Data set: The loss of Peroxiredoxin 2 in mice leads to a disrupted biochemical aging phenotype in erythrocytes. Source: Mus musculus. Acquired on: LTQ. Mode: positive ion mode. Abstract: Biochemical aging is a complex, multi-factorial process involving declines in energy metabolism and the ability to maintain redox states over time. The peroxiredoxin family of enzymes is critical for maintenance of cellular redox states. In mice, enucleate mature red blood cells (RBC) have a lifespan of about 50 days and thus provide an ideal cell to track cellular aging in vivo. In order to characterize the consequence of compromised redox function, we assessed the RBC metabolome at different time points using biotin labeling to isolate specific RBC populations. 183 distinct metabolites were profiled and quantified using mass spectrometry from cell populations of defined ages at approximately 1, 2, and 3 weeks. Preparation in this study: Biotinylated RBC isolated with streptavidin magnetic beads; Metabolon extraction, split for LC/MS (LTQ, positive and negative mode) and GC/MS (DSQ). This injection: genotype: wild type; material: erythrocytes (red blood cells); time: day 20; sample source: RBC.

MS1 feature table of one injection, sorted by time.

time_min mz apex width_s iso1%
6.33 445.1 1.0e4 6 -
6.33 352.0 9.9e3 3 -
6.34 296.0 3.3e4 11 -
6.34 235.1 2.1e4 13 -
6.34 311.2 2.1e4 3 -
6.34 238.1 1.4e4 22 -
6.34 439.2 1.4e4 3 -
6.35 325.3 5.0e4 12 -
6.35 255.1 3.0e4 25 -
6.35 190.1 2.7e4 15 -
6.35 244.1 2.6e4 12 -
6.35 258.1 2.4e4 10 -
6.35 251.1 2.4e4 23 -
6.35 228.1 2.1e4 12 -
6.35 322.1 1.5e4 10 -
6.35 275.1 1.4e4 13 -
6.35 453.1 1.3e4 2 -
6.35 363.7 1.1e4 8 -
6.35 474.2 6.4e3 5 -
6.36 245.1 3.4e4 10 -
6.36 385.3 3.2e4 13 -
6.36 271.1 2.5e4 13 -
6.36 144.2 1.9e4 25 -
6.36 339.0 1.3e4 10 -
6.36 405.9 1.2e4 4 -
6.36 341.2 1.2e4 9 -
6.36 112.2 7.3e3 3 -
6.36 441.3 6.6e3 4 -
6.36 484.0 6.4e3 3 -
6.36 229.1 3.7e4 10 -
6.36 213.0 3.1e4 32 -
6.36 313.0 2.8e4 16 -
6.36 300.1 2.6e4 14 -
6.36 241.1 2.0e4 21 -
6.36 106.2 9.7e3 30 -
6.36 448.2 8.8e3 2 -
6.36 449.4 7.3e3 6 -
6.37 295.0 4.7e4 7 -
6.37 297.1 2.6e4 17 -
6.37 146.2 2.5e4 22 -
6.37 368.4 2.4e4 10 -
6.37 154.2 1.8e4 21 -
6.37 372.3 1.8e4 13 -
6.37 805.0 1.4e4 3 -
6.37 466.7 6.8e3 2 -
6.38 215.1 2.5e4 25 -
6.38 220.0 2.4e4 16 -
6.38 134.2 2.0e4 21 -
6.38 282.2 1.9e4 12 -
6.38 140.2 1.3e4 20 -
6.38 320.0 1.2e4 8 -
6.38 434.6 1.1e4 3 -
6.38 358.1 8.4e3 7 -
6.38 472.3 8.1e3 4 36
6.38 530.2 7.6e3 3 -
6.38 522.0 7.4e3 4 43
6.38 123.2 2.7e4 22 -
6.38 243.1 2.4e4 6 -
6.38 403.4 2.3e4 9 -
6.38 116.2 1.8e4 25 -
6.38 424.1 1.2e4 4 -
6.38 425.0 7.8e3 3 -
6.38 349.1 6.2e3 9 -
6.39 136.2 4.8e4 22 -
6.39 170.1 4.0e4 19 -
6.39 309.0 3.2e4 13 -
6.39 370.3 2.9e4 15 -
6.39 283.1 2.4e4 20 -
6.39 253.1 1.8e4 29 -
6.39 482.8 1.1e4 3 -
6.39 367.3 2.8e4 15 -
6.39 141.2 2.1e4 32 -
6.39 315.1 1.5e4 11 -
6.40 468.9 1.3e4 6 -
6.40 526.2 1.3e4 9 52
6.40 365.9 9.5e3 2 -
6.41 227.1 2.5e4 18 -
6.41 236.1 1.8e4 22 -
6.41 125.2 1.5e4 31 -
6.41 429.9 1.0e4 4 -
6.41 345.0 1.0e4 8 -
6.41 496.4 6.4e3 4 -
6.42 299.1 3.0e4 19 -
6.42 231.1 2.8e4 12 -
6.42 216.1 2.6e4 20 -
6.42 329.2 2.1e4 9 -
6.42 128.2 1.7e4 20 -
6.42 319.4 7.2e3 4 -
6.42 111.2 7.1e3 36 -
6.42 463.0 6.3e3 5 -
6.42 100.2 3.4e4 30 -
6.42 162.1 2.7e4 22 -
6.42 368.6 2.6e4 5 -
6.42 158.2 1.9e4 40 -
6.42 250.0 1.5e4 20 -
6.42 518.6 7.4e3 4 -
6.42 350.1 6.7e3 2 -
6.43 374.2 1.3e4 12 -
6.43 193.1 3.2e4 32 -
6.43 113.2 1.2e4 41 -
